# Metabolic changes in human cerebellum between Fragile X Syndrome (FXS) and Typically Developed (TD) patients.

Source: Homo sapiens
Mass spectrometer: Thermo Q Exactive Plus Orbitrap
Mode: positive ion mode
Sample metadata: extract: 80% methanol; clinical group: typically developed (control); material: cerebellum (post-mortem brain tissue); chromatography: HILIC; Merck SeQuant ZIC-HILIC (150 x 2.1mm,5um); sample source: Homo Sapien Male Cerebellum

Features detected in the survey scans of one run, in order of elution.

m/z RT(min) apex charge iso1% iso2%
126.128 0.05 1.6e5 - - -
156.977 0.10 1.6e4 - - -
170.154 0.13 2.6e4 - - -
196.126 0.13 1.6e4 - - -
127.073 0.15 1.7e4 - - -
466.410 0.18 2.5e4 - - -
198.185 0.18 2.4e4 - - -
389.177 0.18 2.2e4 - - -
165.102 0.20 1.9e4 - - -
141.102 0.20 1.5e4 - - -
180.159 0.25 1.9e4 - - -
134.081 0.27 2.8e4 - - -
82.066 0.27 2.2e4 - - -
158.093 0.27 1.7e4 - - -
225.134 0.30 1.9e4 - - -
611.184 0.30 1.9e4 - - -
198.149 0.30 1.8e4 - - -
848.768 0.30 1.7e4 - - -
124.076 0.32 2.2e4 - - -
811.755 0.32 1.9e4 - - -
344.316 0.32 1.4e4 - - -
155.047 0.35 2.6e4 - - -
256.263 0.35 2.6e4 - - -
211.200 0.35 2.4e4 - - -
255.111 0.35 2.4e4 - - -
392.287 0.37 2.8e4 - - -
145.986 0.40 1.0e5 - - -
685.202 0.40 2.3e4 - - -
184.170 0.40 2.1e4 - - -
437.345 0.40 2.0e4 - - -
107.061 0.40 1.9e4 - - -
505.509 0.40 1.9e4 - - -
258.170 0.40 1.9e4 - - -
117.960 0.42 2.0e4 - - -
129.066 0.42 1.9e4 - - -
533.540 0.44 3.4e4 - - -
666.468 0.44 2.7e4 - - -
639.611 0.44 2.6e4 - - -
610.576 0.44 2.3e4 - - -
876.800 0.44 2.0e4 - - -
212.091 0.47 1.1e5 - - -
166.086 0.47 2.7e4 - - -
297.242 0.47 2.5e4 - - -
139.087 0.47 2.4e4 - - -
134.081 0.47 2.2e4 - - -
242.284 0.47 2.2e4 - - -
878.814 0.47 2.0e4 - - -
353.120 0.47 1.9e4 - - -
126.066 0.49 2.1e4 - - -
171.157 0.49 2.1e4 - - -
153.091 0.49 1.6e4 - - -
418.379 0.52 2.4e4 - - -
153.102 0.52 1.8e4 - - -
401.247 0.52 1.8e4 - - -
138.066 0.52 1.6e4 - - -
160.984 0.54 2.3e4 - - -
150.091 0.54 2.3e4 - - -
223.119 0.54 2.0e4 - - -
302.196 0.54 1.8e4 - - -
74.095 0.57 5.2e4 - - -
113.103 0.57 3.6e4 - - -
134.080 0.57 3.3e4 - - -
140.082 0.57 2.3e4 - - -
133.063 0.57 2.0e4 - - -
370.233 0.57 2.0e4 - - -
382.041 0.59 5.3e4 - - -
130.154 0.59 4.8e4 - - -
212.105 0.59 3.7e4 - - -
241.180 0.59 2.8e4 - - -
143.082 0.59 2.6e4 - - -
201.160 0.59 2.1e4 - - -
182.118 0.59 1.9e4 - - -
165.113 0.59 1.9e4 - - -
107.049 0.59 1.9e4 - - -
169.097 0.59 1.6e4 - - -
219.186 0.59 1.6e4 - - -
215.154 0.62 1.4e5 1 18 -
186.196 0.62 3.2e4 - - -
156.077 0.62 2.1e4 - - -
342.300 0.62 1.6e4 - - -
130.164 0.64 3.8e4 - - -
522.597 0.64 2.1e4 - - -
496.420 0.64 1.9e4 - - -
159.169 0.64 1.8e4 - - -
130.154 0.66 5.5e4 - - -
544.457 0.66 2.2e4 - - -
211.200 0.66 1.9e4 - - -
112.089 0.66 1.6e4 - - -
198.124 0.66 1.5e4 - - -
113.112 0.69 3.1e4 - - -
129.066 0.71 3.1e4 - - -
134.081 0.71 2.7e4 - - -
120.066 0.71 2.4e4 - - -
200.128 0.71 2.2e4 - - -
167.107 0.71 2.1e4 - - -
850.783 0.71 2.0e4 - - -
258.170 0.71 1.9e4 - - -
113.112 0.74 3.4e4 - - -
577.468 0.74 2.0e4 - - -
81.070 0.74 2.0e4 - - -
